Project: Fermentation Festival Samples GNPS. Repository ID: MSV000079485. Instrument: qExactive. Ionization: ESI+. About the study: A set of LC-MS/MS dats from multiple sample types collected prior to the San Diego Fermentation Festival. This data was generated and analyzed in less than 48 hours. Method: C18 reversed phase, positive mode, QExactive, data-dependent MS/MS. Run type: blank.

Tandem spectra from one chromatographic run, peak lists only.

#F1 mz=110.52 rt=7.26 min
Peak m/z:
102.9567 106.0148
abundance:
44 100

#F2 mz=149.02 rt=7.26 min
Peak m/z:
105.0337 105.0695 111.0442 121.0284 121.1011 131.0491 142.1299 149.0232
abundance:
13 1 1 14 2 3 1 100

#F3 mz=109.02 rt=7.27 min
Peak m/z:
109.0650 109.0764 109.1013
abundance:
18 100 51

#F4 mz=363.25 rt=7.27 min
Peak m/z:
149.0231 205.0855 227.0910 239.0904 243.1382 259.1320 261.1479 271.1324 275.1260 277.1431 289.1432 327.1948 345.2055 363.2488
abundance:
100 12 12 26 12 10 16 12 13 16 25 24 37 11

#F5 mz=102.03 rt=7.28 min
Peak m/z:
102.0917 102.1281
abundance:
94 100

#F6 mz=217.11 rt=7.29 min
Peak m/z:
101.0600 111.0443 129.0551 129.0700 155.0701 173.0808
abundance:
7 53 13 10 100 96

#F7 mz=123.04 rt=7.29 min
Peak m/z:
100.0246 104.0824 118.0351
abundance:
100 8 12

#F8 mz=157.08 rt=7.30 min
Peak m/z:
115.9643 133.9745 139.1119 157.0836
abundance:
100 17 4 60

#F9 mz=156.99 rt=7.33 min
Peak m/z:
115.9643 133.9746
abundance:
100 19

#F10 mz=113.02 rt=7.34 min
Peak m/z:
113.0597 113.0710 113.0963 113.1075
abundance:
100 76 53 15

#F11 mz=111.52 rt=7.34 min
Peak m/z:
100.0147 100.9570 102.9565 104.9520 106.0156
abundance:
22 100 41 24 22

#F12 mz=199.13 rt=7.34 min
Peak m/z:
100.0760 111.1171 153.1270 158.1533 199.1302
abundance:
60 38 5 11 100

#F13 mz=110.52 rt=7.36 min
Peak m/z:
102.9566 102.9741 106.0156 107.9507
abundance:
100 22 31 24

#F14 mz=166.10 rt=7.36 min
Peak m/z:
115.9642 124.0870 125.0711 142.9665 148.1119 166.0973
abundance:
12 100 6 9 8 44

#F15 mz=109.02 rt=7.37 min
Peak m/z:
105.0846
abundance:
100

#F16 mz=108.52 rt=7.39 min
Peak m/z:
108.0809
abundance:
100

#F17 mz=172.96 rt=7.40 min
Peak m/z:
104.1425 108.9142 131.9297 149.9401
abundance:
3 6 76 100

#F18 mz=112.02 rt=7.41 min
Peak m/z:
100.9569 104.9518
abundance:
100 50

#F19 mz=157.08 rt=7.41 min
Peak m/z:
115.9642 133.9746 157.0835
abundance:
100 19 53

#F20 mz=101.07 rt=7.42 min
Peak m/z:
101.0604 101.0714 101.0794 101.1159
abundance:
25 100 48 4

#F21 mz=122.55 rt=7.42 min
Peak m/z:
100.0246 118.0346
abundance:
100 22

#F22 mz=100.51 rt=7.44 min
Peak m/z:
100.0760 100.1123 100.9569
abundance:
100 4 1

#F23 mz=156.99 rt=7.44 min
Peak m/z:
115.9643 133.9746
abundance:
100 27

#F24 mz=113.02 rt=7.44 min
Peak m/z:
113.0600 113.0709 113.0963 113.1077
abundance:
77 100 47 17

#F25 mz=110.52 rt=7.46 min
Peak m/z:
102.9567 106.0153
abundance:
100 52

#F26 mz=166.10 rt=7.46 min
Peak m/z:
115.9642 116.9720 124.0869 125.0709 133.9746 142.9669 148.1113 166.0973
abundance:
11 3 100 9 2 12 9 50

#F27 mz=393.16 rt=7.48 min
Peak m/z:
149.0231 150.0265 151.0282 159.0397 227.0291 255.0236 324.0939 329.1766 375.1548 393.1641
abundance:
28 24 16 2 3 100 7 5 10 90

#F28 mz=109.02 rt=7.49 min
Peak m/z:
108.3382 109.0650 109.0763 109.1014
abundance:
3 19 100 39

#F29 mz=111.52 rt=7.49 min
Peak m/z:
100.9571 102.9565 104.9522 106.0148 107.0004 107.0126
abundance:
100 89 73 26 17 23

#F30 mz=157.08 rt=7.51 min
Peak m/z:
115.9642 133.9746 157.0836
abundance:
100 23 49
